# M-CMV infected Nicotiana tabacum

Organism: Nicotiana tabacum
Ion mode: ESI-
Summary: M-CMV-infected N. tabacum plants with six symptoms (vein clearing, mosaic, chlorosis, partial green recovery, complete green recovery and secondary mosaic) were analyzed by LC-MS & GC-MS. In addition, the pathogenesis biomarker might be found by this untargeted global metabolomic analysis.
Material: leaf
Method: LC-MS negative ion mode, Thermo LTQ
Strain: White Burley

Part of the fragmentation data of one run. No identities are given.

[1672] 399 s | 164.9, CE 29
* 59.9 = 7
* 73.8 = 23
* 74.9 = 18
* 75.9 = 6
* 86.7 = 21
* 91.8 = 9
* 92.7 = 17
* 99.8 = 5
* 100.9 = 18
* 101.9 = 90
* 102.9 = 15
* 114.9 = 7
* 117.9 = 5
* 118.8 = 5
* 119.7 = 12
* 120.8 = 47
* 131.7 = 9
* 133.0 = 46
* 133.9 = 6
* 135.0 = 6
* 135.9 = 16
* 136.9 = 100
* 145.9 = 8
* 147.0 = 14
* 147.9 = 5
* 148.9 = 58
* 150.0 = 5
* 164.9 = 30

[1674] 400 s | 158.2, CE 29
* 96.9 = 1
* 110.9 = 1
* 111.8 = 1
* 112.9 = 3
* 114.9 = 1
* 139.0 = 2
* 140.0 = 1
* 140.9 = 1
* 158.0 = 100

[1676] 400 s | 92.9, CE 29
* 59.0 = 1
* 92.8 = 100

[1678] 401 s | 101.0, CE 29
* 55.0 = 1
* 57.9 = 1
* 81.8 = 1
* 82.9 = 1
* 100.8 = 100

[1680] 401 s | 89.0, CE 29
* 59.0 = 1
* 88.7 = 100

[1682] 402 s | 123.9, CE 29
* 59.8 = 3
* 61.8 = 100
* 78.8 = 14
* 79.7 = 71
* 91.9 = 7
* 92.8 = 2
* 103.8 = 9
* 104.9 = 19
* 105.8 = 6
* 123.8 = 23

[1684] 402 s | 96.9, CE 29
* 52.8 = 3
* 96.9 = 100

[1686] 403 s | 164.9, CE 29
* 59.7 = 7
* 60.8 = 9
* 73.8 = 29
* 74.8 = 17
* 75.8 = 11
* 84.9 = 7
* 86.7 = 7
* 91.9 = 11
* 92.7 = 17
* 100.0 = 13
* 101.7 = 98
* 102.9 = 12
* 114.8 = 8
* 117.9 = 10
* 118.9 = 10
* 119.9 = 17
* 120.9 = 48
* 132.0 = 15
* 132.8 = 36
* 133.8 = 12
* 135.1 = 12
* 136.0 = 39
* 136.9 = 100
* 147.0 = 18
* 147.8 = 7
* 149.0 = 61
* 150.0 = 5
* 164.9 = 30

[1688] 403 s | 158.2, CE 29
* 111.6 = 1
* 113.0 = 2
* 114.9 = 1
* 128.9 = 1
* 139.1 = 1
* 158.1 = 100

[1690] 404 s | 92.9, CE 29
* 60.8 = 1
* 73.8 = 1
* 89.9 = 1
* 90.9 = 1
* 92.9 = 100

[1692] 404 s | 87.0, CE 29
* 85.9 = 8
* 86.7 = 100

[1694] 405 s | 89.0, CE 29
* 58.9 = 1
* 88.8 = 100

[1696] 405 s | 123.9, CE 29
* 59.0 = 2
* 59.7 = 5
* 61.6 = 100
* 79.1 = 11
* 79.8 = 70
* 90.7 = 2
* 91.7 = 6
* 103.9 = 7
* 105.0 = 20
* 105.8 = 6
* 123.9 = 30

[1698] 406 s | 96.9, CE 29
* 52.7 = 3
* 96.8 = 100

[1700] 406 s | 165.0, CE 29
* 60.9 = 10
* 73.7 = 32
* 74.9 = 27
* 75.8 = 8
* 86.8 = 6
* 91.7 = 7
* 92.8 = 25
* 99.9 = 11
* 101.0 = 22
* 101.9 = 100
* 102.8 = 30
* 116.7 = 5
* 118.0 = 16
* 119.0 = 5
* 119.8 = 17
* 120.9 = 65
* 122.0 = 6
* 131.8 = 11
* 132.9 = 43
* 133.9 = 9
* 134.8 = 18
* 136.0 = 58
* 136.8 = 99
* 146.0 = 10
* 147.0 = 35
* 148.9 = 77
* 150.0 = 12
* 165.0 = 24

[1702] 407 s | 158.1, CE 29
* 112.9 = 3
* 113.8 = 1
* 130.9 = 1
* 139.0 = 2
* 140.8 = 1
* 158.0 = 100

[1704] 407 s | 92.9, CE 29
* 60.8 = 1
* 61.9 = 1
* 73.8 = 1
* 92.7 = 100

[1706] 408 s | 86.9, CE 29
* 85.9 = 12
* 86.8 = 100

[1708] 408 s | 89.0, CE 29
* 88.0 = 11
* 88.8 = 100

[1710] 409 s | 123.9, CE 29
* 59.9 = 3
* 61.8 = 100
* 79.3 = 46
* 79.9 = 55
* 91.8 = 6
* 92.6 = 3
* 103.9 = 6
* 104.9 = 18
* 106.0 = 4
* 123.9 = 36

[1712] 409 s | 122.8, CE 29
* 59.9 = 2
* 77.8 = 4
* 79.8 = 4
* 89.9 = 1
* 93.8 = 4
* 94.9 = 3
* 103.9 = 9
* 104.9 = 10
* 120.9 = 1
* 122.9 = 100

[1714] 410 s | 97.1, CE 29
* 52.7 = 3
* 68.9 = 1
* 96.8 = 100

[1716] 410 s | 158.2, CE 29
* 111.8 = 2
* 113.0 = 3
* 114.9 = 1
* 138.9 = 2
* 139.9 = 1
* 141.0 = 1
* 158.1 = 100

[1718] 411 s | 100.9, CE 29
* 72.9 = 1
* 75.0 = 1
* 81.8 = 1
* 100.8 = 100

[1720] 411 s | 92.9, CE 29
* 61.9 = 1
* 74.0 = 1
* 92.8 = 100

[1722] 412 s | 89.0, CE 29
* 88.0 = 11
* 88.8 = 100

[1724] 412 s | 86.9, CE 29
* 85.7 = 9
* 86.8 = 100

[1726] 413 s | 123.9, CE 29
* 61.6 = 100
* 78.3 = 2
* 79.7 = 78
* 91.9 = 3
* 103.9 = 7
* 104.9 = 20
* 105.9 = 2
* 123.8 = 31

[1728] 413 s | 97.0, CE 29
* 52.7 = 4
* 96.7 = 100

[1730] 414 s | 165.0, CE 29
* 59.8 = 7
* 60.7 = 8
* 73.8 = 33
* 74.9 = 19
* 92.8 = 22
* 99.7 = 9
* 101.0 = 30
* 101.8 = 85
* 102.8 = 22
* 114.9 = 6
* 115.9 = 6
* 117.3 = 5
* 118.0 = 10
* 119.2 = 10
* 119.9 = 13
* 120.9 = 39
* 121.9 = 9
* 131.6 = 12
* 132.9 = 37
* 133.9 = 13
* 135.9 = 29
* 136.9 = 100
* 146.1 = 16
* 147.1 = 22
* 148.2 = 19
* 148.9 = 66
* 149.9 = 8
* 165.1 = 31
